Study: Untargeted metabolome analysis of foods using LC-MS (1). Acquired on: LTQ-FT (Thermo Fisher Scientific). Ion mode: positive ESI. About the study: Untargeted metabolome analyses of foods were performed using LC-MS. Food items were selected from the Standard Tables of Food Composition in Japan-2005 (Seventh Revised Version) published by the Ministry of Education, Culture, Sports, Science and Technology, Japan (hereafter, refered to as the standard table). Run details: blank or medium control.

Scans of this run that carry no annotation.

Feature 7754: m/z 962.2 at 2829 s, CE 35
    m/z (Th)            I
-------------------------
       320.0          338
       466.4          512
       600.1         1000

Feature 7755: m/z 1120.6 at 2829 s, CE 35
    m/z (Th)            I
-------------------------
       349.4         1000
       761.9          613
      1109.6          562

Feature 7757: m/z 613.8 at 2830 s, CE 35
    m/z (Th)            I
-------------------------
       582.8         1000
       595.1          473

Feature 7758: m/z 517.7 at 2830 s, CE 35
    m/z (Th)            I
-------------------------
       198.8          286
       199.9          611
       465.3          354
       499.3         1000

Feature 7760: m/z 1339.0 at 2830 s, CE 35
    m/z (Th)            I
-------------------------
       716.7          296
      1227.2          574
      1301.4         1000

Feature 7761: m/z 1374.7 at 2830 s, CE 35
    m/z (Th)            I
-------------------------
       494.6         1000

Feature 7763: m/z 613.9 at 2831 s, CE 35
    m/z (Th)            I
-------------------------
       593.3         1000

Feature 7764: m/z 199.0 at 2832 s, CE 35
    m/z (Th)            I
-------------------------
        67.9           82
        73.9           53
        80.9           48
        93.0          112
        93.9           77
        95.0          166
        96.0           77
        97.2          132
        98.1           69
       111.9          393
       114.2           82
       117.0           67
       121.3          137
       122.0          112
       123.9           48
       135.1           38
       139.3           74
       158.1         1000
       163.0           77
       164.3           64
       181.0          751

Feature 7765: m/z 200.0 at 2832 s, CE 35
    m/z (Th)            I
-------------------------
        82.9          246
        93.9          111
       158.9         1000

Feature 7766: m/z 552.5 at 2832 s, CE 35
    m/z (Th)            I
-------------------------
       298.7          161
       383.1           79
       477.7          184
       485.5          101
       534.6         1000
       543.0          358

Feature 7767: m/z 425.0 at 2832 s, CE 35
    m/z (Th)            I
-------------------------
       179.1          238
       261.0          346
       298.9          349
       303.5           93
       309.3          208
       327.5          130
       340.9          322
       357.5          171
       365.8          238
       378.3          178
       379.1          661
       381.0          429
       384.0         1000
       407.2          773
       410.2          333

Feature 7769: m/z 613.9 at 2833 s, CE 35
    m/z (Th)            I
-------------------------
       553.9          582
       578.4         1000
       582.9          390
